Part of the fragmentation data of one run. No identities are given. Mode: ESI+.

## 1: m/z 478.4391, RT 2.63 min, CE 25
[pic 102.1284 / 48; pic 195.1780 / 35; pic 362.9021 / 38; pic 428.1221 / 32; pic 478.4389 / 1000]

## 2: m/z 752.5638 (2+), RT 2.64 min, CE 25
[pic 81.0706 / 138; pic 87.0447 / 286; pic 88.3727 / 129; pic 97.4834 / 227; pic 99.0810 / 264; pic 108.0861 / 399; pic 115.0758 / 517; pic 117.0914 / 1000; pic 122.3340 / 106; pic 137.1072 / 125; pic 138.3250 / 106; pic 157.1220 / 223; pic 175.1330 / 679; pic 232.0967 / 111; pic 233.1754 / 485; pic 397.3405 / 111; pic 425.3064 / 139; pic 434.7914 / 125; pic 1265.2916 / 137; pic 1430.1866 / 148]

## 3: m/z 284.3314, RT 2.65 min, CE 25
[pic 97.4799 / 35; pic 97.4858 / 19; pic 212.4859 / 14; pic 263.5224 / 13; pic 274.4734 / 13; pic 284.3310 / 1000]

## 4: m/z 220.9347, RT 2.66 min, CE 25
[pic 90.9773 / 1000; pic 176.0156 / 82; pic 195.8524 / 76]

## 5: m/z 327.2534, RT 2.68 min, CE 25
[pic 81.0707 / 380; pic 83.0860 / 562; pic 89.0602 / 530; pic 109.1016 / 631; pic 127.1123 / 552; pic 168.9811 / 317; pic 222.2726 / 325; pic 327.2518 / 1000]

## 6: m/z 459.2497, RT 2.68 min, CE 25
[pic 85.3749 / 510; pic 88.3733 / 625; pic 97.4843 / 1000; pic 101.4346 / 640; pic 130.3540 / 551; pic 132.2189 / 529; pic 305.6843 / 589; pic 315.1495 / 516]

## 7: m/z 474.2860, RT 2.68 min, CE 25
[pic 80.0850 / 260; pic 112.8528 / 281; pic 119.0860 / 1000; pic 141.0805 / 315; pic 206.2487 / 274; pic 285.0348 / 307; pic 305.8126 / 278; pic 355.3055 / 279]

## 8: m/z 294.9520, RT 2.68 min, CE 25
[pic 164.9202 / 452; pic 265.2102 / 231; pic 266.8930 / 1000; pic 294.9537 / 299]

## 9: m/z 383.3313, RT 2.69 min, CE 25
[pic 94.0787 / 59; pic 114.0991 / 64; pic 161.0256 / 62; pic 201.2191 / 71; pic 383.3331 / 1000]

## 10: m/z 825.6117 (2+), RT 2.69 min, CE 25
[pic 97.4816 / 601; pic 115.0756 / 859; pic 117.0913 / 1000; pic 122.1205 / 401; pic 153.5221 / 436; pic 175.1330 / 621; pic 217.5997 / 429; pic 579.5272 / 687; pic 579.6251 / 981; pic 1105.4139 / 393]

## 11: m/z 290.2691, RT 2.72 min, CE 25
[pic 78.5370 / 64; pic 97.4835 / 96; pic 117.5413 / 64; pic 128.5241 / 68; pic 209.3331 / 62; pic 242.2475 / 80; pic 290.2683 / 1000]

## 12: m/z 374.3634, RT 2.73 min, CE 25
[pic 122.0814 / 25; pic 326.3410 / 93; pic 374.3624 / 1000]

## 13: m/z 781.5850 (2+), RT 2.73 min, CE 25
[pic 87.0447 / 256; pic 97.0649 / 119; pic 97.4808 / 227; pic 99.0807 / 135; pic 101.0965 / 223; pic 108.0864 / 428; pic 115.0757 / 478; pic 117.0914 / 1000; pic 137.1073 / 144; pic 154.6127 / 85; pic 157.1222 / 216; pic 175.1329 / 585; pic 181.3712 / 95; pic 184.4582 / 87; pic 211.6716 / 89; pic 219.2770 / 88; pic 233.1754 / 343; pic 247.4362 / 82; pic 291.2183 / 126; pic 367.2692 / 115; pic 457.2844 / 96; pic 1073.1744 / 111]

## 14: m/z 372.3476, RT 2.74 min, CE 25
[pic 88.0764 / 1000; pic 106.0869 / 276; pic 311.2940 / 473; pic 372.3449 / 553]

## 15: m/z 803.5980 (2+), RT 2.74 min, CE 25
[pic 97.4834 / 635; pic 98.3786 / 204; pic 99.0808 / 244; pic 112.8588 / 234; pic 115.0756 / 325; pic 117.0913 / 1000; pic 151.7802 / 234; pic 175.1329 / 361; pic 233.1738 / 335; pic 271.8568 / 239; pic 280.9406 / 263]

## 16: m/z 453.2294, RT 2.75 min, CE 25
[pic 102.1284 / 1000; pic 322.6584 / 69; pic 365.0872 / 69]

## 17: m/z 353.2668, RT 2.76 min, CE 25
[pic 95.0864 / 106; pic 233.2251 / 88; pic 330.9201 / 115; pic 353.2671 / 1000]

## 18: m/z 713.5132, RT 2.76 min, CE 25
[pic 123.9827 / 17; pic 194.1264 / 16; pic 301.2129 / 65; pic 401.2454 / 29; pic 435.2901 / 54; pic 475.2850 / 20; pic 560.5742 / 22; pic 713.5123 / 1000]

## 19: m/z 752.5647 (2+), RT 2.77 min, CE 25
[pic 97.4801 / 1000; pic 97.4860 / 496; pic 117.0910 / 661; pic 175.1323 / 504; pic 189.1625 / 404; pic 671.6943 / 381]

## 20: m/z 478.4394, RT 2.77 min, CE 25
[pic 118.9282 / 71; pic 130.0312 / 67; pic 238.9111 / 71; pic 268.0417 / 76; pic 385.1355 / 90; pic 478.4389 / 1000]

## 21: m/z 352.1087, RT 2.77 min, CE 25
[pic 102.1283 / 1000; pic 140.8595 / 176; pic 196.0504 / 204]

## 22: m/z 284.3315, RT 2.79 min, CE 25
[pic 116.0255 / 15; pic 164.9306 / 37; pic 212.9945 / 16; pic 284.3308 / 1000]

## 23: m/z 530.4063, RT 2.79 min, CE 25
[pic 104.1075 / 74; pic 165.9412 / 24; pic 184.0738 / 105; pic 228.2323 / 589; pic 268.1957 / 26; pic 530.4058 / 1000]

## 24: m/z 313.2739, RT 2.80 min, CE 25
[pic 81.0706 / 264; pic 85.1021 / 264; pic 95.0858 / 286; pic 109.1013 / 314; pic 212.0157 / 242; pic 244.8709 / 287; pic 296.3311 / 879; pic 313.2725 / 1000]

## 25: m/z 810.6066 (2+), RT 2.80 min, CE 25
[pic 79.5563 / 183; pic 87.0446 / 538; pic 97.4828 / 886; pic 99.0807 / 225; pic 108.0857 / 215; pic 111.2705 / 218; pic 115.0757 / 551; pic 117.0841 / 186; pic 117.0911 / 1000; pic 157.1227 / 211; pic 170.8818 / 183; pic 175.1335 / 718; pic 233.1748 / 557; pic 252.3907 / 219; pic 1418.7960 / 234]

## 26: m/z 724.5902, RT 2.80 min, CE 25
[pic 90.9767 / 46; pic 116.8849 / 44; pic 116.8934 / 46; pic 266.3307 / 53; pic 282.9229 / 47; pic 724.5905 / 1000]

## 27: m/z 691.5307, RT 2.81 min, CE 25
[pic 105.9017 / 6; pic 163.8331 / 7; pic 275.7906 / 8; pic 379.2631 / 29; pic 395.8102 / 8; pic 453.3021 / 31; pic 588.1494 / 8; pic 674.4159 / 9; pic 691.5302 / 1000]

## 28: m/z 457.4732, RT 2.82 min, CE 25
[pic 128.9675 / 23; pic 212.2374 / 182; pic 228.2324 / 966; pic 256.2636 / 1000; pic 375.3843 / 24; pic 457.4735 / 309]

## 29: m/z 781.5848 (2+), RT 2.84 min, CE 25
[pic 87.0448 / 402; pic 97.4825 / 228; pic 99.0811 / 235; pic 101.0969 / 336; pic 108.0862 / 304; pic 115.0756 / 517; pic 117.0914 / 1000; pic 137.1069 / 191; pic 138.9636 / 89; pic 146.1122 / 118; pic 152.9522 / 98; pic 157.1227 / 286; pic 159.1386 / 121; pic 175.1329 / 707; pic 214.3449 / 93; pic 233.1745 / 427; pic 261.7050 / 102; pic 291.2145 / 100; pic 870.7505 / 88; pic 918.1265 / 96; pic 1174.1233 / 105; pic 1339.1671 / 106]

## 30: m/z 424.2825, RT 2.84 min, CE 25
[pic 89.0602 / 735; pic 96.9929 / 1000; pic 133.0864 / 650; pic 137.0732 / 641; pic 237.1478 / 750; pic 261.3107 / 790; pic 311.9536 / 643; pic 333.4064 / 759; pic 376.1368 / 733; pic 403.4659 / 776]

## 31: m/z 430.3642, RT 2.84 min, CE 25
[pic 107.8434 / 579; pic 123.0937 / 605; pic 297.2773 / 1000; pic 321.9813 / 676; pic 374.2394 / 726; pic 401.7251 / 656; pic 422.3693 / 766]

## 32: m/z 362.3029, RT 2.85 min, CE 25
[pic 84.9138 / 25; pic 294.8819 / 42; pic 362.3031 / 1000]

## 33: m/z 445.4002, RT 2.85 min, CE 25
[pic 97.4808 / 1000; pic 115.6199 / 871; pic 123.7424 / 801; pic 128.7248 / 762]

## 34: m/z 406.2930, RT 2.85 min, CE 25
[pic 191.1248 / 27; pic 248.1625 / 470; pic 266.1727 / 1000; pic 266.9240 / 33; pic 360.3242 / 419]

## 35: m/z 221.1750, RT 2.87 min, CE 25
[pic 81.0193 / 335; pic 90.9772 / 1000; pic 94.0271 / 301; pic 109.1021 / 63; pic 130.9647 / 52; pic 136.0733 / 71; pic 164.1041 / 58]

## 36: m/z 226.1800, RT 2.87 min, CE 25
[pic 81.0706 / 392; pic 83.0861 / 144; pic 90.9772 / 359; pic 93.0705 / 130; pic 95.0861 / 492; pic 97.0653 / 119; pic 97.1015 / 150; pic 107.0860 / 346; pic 109.1016 / 90; pic 111.0812 / 109; pic 121.1014 / 245; pic 131.0857 / 132; pic 135.1178 / 77; pic 149.1326 / 131; pic 163.1485 / 390; pic 173.1330 / 684; pic 180.1751 / 487; pic 181.1580 / 93; pic 191.1434 / 83; pic 208.1700 / 128; pic 209.1537 / 266; pic 226.1794 / 1000]

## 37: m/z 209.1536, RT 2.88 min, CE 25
[pic 81.0708 / 714; pic 82.9457 / 124; pic 83.0863 / 137; pic 91.0546 / 134; pic 93.0704 / 193; pic 95.0862 / 812; pic 97.0655 / 182; pic 99.0820 / 125; pic 107.0859 / 439; pic 111.0815 / 152; pic 133.1015 / 174; pic 145.1011 / 165; pic 149.1319 / 194; pic 163.1476 / 177; pic 168.1629 / 123; pic 173.1331 / 447; pic 191.1065 / 179; pic 191.1429 / 338; pic 209.1528 / 1000]

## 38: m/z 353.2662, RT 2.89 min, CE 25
[pic 97.2163 / 152; pic 97.4832 / 308; pic 103.1316 / 233; pic 177.6368 / 156; pic 185.4607 / 170; pic 260.3885 / 179; pic 353.2661 / 1000]

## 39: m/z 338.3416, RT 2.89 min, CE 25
[pic 82.0740 / 94; pic 82.8736 / 125; pic 83.0861 / 243; pic 88.1127 / 592; pic 95.0862 / 152; pic 97.1021 / 299; pic 109.1017 / 163; pic 111.1172 / 91; pic 114.0921 / 173; pic 135.1169 / 120; pic 163.1490 / 107; pic 279.7461 / 106; pic 303.3053 / 231; pic 321.3164 / 268; pic 338.3402 / 1000]

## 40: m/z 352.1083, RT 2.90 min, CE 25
[pic 102.1282 / 1000; pic 113.0070 / 52; pic 290.7645 / 53; pic 308.3729 / 46]

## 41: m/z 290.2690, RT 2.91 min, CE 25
[pic 90.9774 / 110; pic 190.8303 / 52; pic 242.2474 / 84; pic 290.2683 / 1000]

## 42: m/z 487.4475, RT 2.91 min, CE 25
[pic 102.1282 / 1000; pic 140.9767 / 430; pic 165.1194 / 498]

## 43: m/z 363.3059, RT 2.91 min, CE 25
[pic 90.9772 / 174; pic 118.0014 / 99; pic 119.0991 / 106; pic 294.8802 / 134; pic 302.2682 / 109; pic 363.3064 / 1000]

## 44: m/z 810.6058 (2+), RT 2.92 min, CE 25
[pic 87.0448 / 273; pic 97.4823 / 189; pic 99.0810 / 216; pic 101.0966 / 189; pic 108.0861 / 247; pic 115.0757 / 421; pic 117.0914 / 1000; pic 137.1066 / 170; pic 149.7638 / 88; pic 157.1225 / 341; pic 161.1071 / 86; pic 163.2538 / 76; pic 173.0876 / 83; pic 175.1333 / 599; pic 187.5017 / 84; pic 215.1662 / 112; pic 233.1751 / 354; pic 456.1883 / 104; pic 578.9655 / 105; pic 948.4308 / 116; pic 1386.2942 / 114; pic 1489.7601 / 145]

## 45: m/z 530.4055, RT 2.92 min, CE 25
[pic 104.1075 / 123; pic 184.0740 / 212; pic 228.2321 / 646; pic 361.1719 / 79; pic 530.4053 / 1000]

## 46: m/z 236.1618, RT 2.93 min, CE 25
[pic 85.8665 / 64; pic 88.1099 / 67; pic 149.9554 / 68; pic 227.1451 / 67; pic 236.1627 / 1000]

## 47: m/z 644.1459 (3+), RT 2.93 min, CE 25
[pic 86.1211 / 398; pic 87.0449 / 590; pic 97.0849 / 400; pic 97.4824 / 1000; pic 117.0912 / 902; pic 133.0863 / 892; pic 147.0835 / 379; pic 160.4877 / 427; pic 175.1330 / 863; pic 300.6776 / 396; pic 648.4573 / 440; pic 1010.6677 / 583; pic 1203.2153 / 460; pic 1358.6053 / 534; pic 1857.6820 / 534]

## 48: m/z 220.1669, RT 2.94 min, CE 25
[pic 90.9773 / 1000; pic 124.8679 / 194; pic 172.0878 / 172; pic 202.1237 / 194; pic 203.9087 / 168; pic 220.1696 / 912]

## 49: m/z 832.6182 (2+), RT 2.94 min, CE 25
[pic 96.0871 / 255; pic 97.4830 / 369; pic 99.0805 / 316; pic 115.0758 / 616; pic 117.0913 / 713; pic 175.1326 / 336; pic 209.3114 / 262; pic 227.2017 / 326; pic 356.0714 / 287; pic 579.6113 / 1000; pic 1098.4047 / 276; pic 1411.8416 / 284; pic 1543.8108 / 293; pic 1585.1610 / 307]

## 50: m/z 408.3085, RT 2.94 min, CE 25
[pic 81.0192 / 1000; pic 94.0270 / 402; pic 108.0420 / 65; pic 134.8188 / 51; pic 136.0731 / 91; pic 150.0896 / 81; pic 164.1058 / 129; pic 174.9886 / 49; pic 178.1199 / 153; pic 192.1362 / 91; pic 206.1513 / 148; pic 221.1747 / 342; pic 236.1618 / 104; pic 238.0759 / 54; pic 248.1616 / 89; pic 250.1780 / 962; pic 266.1726 / 279; pic 267.1743 / 57; pic 348.2719 / 58]

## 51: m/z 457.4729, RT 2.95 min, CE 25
[pic 89.0776 / 19; pic 115.0494 / 22; pic 200.2014 / 40; pic 228.2323 / 988; pic 228.2550 / 47; pic 256.2635 / 1000; pic 256.2852 / 19; pic 284.2941 / 40; pic 337.9079 / 19; pic 447.8398 / 19; pic 457.4726 / 343]

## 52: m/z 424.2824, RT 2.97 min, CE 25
[pic 89.0605 / 574; pic 90.9772 / 680; pic 96.9929 / 1000; pic 164.1648 / 403; pic 237.1485 / 559; pic 239.1495 / 416]

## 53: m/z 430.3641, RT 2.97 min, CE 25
[pic 101.0344 / 765; pic 146.8397 / 776; pic 181.9446 / 851; pic 272.9503 / 1000]

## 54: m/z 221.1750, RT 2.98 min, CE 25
[pic 81.0190 / 172; pic 90.9773 / 1000; pic 94.0268 / 162; pic 95.0860 / 66; pic 180.0390 / 58; pic 221.1729 / 75]

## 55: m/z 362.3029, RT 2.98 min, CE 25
[pic 80.8808 / 44; pic 97.4816 / 149; pic 102.4633 / 53; pic 140.1705 / 48; pic 362.3029 / 1000]

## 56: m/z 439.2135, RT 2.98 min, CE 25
[pic 88.1127 / 401; pic 102.1282 / 1000; pic 131.8732 / 65]

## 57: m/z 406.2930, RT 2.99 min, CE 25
[pic 121.9695 / 76; pic 205.9862 / 89; pic 215.9232 / 85; pic 248.1616 / 563; pic 266.1724 / 869; pic 336.8685 / 89; pic 360.3237 / 1000; pic 406.2899 / 340]

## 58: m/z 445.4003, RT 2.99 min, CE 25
[pic 213.7568 / 761; pic 347.9410 / 947; pic 379.3336 / 771; pic 412.1394 / 1000]

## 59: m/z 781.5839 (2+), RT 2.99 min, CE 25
[pic 87.0448 / 603; pic 97.4841 / 397; pic 99.0808 / 334; pic 103.3272 / 333; pic 104.6745 / 305; pic 115.0754 / 459; pic 117.0913 / 817; pic 132.7902 / 292; pic 139.9084 / 304; pic 157.1219 / 323; pic 168.7123 / 257; pic 175.1328 / 778; pic 195.5971 / 263; pic 233.1752 / 440; pic 262.1968 / 271; pic 450.6486 / 237; pic 473.1438 / 277; pic 579.5921 / 1000; pic 699.0518 / 267; pic 821.4224 / 358; pic 956.5276 / 313]

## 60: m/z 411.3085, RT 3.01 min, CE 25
[pic 97.4836 / 55; pic 307.8139 / 35; pic 411.3079 / 1000]

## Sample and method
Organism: Homo sapiens
Acquired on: Thermo Q Exactive Orbitrap
Sample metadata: blank injection
Strain: RCC4
Material: renal cancer cells
Genotype: control shRNA (shNC)
Medium: DMEM with 10% fetal bovine serum
Method: positive ion mode
Extract: methanol-chloroform lipid extraction
Title: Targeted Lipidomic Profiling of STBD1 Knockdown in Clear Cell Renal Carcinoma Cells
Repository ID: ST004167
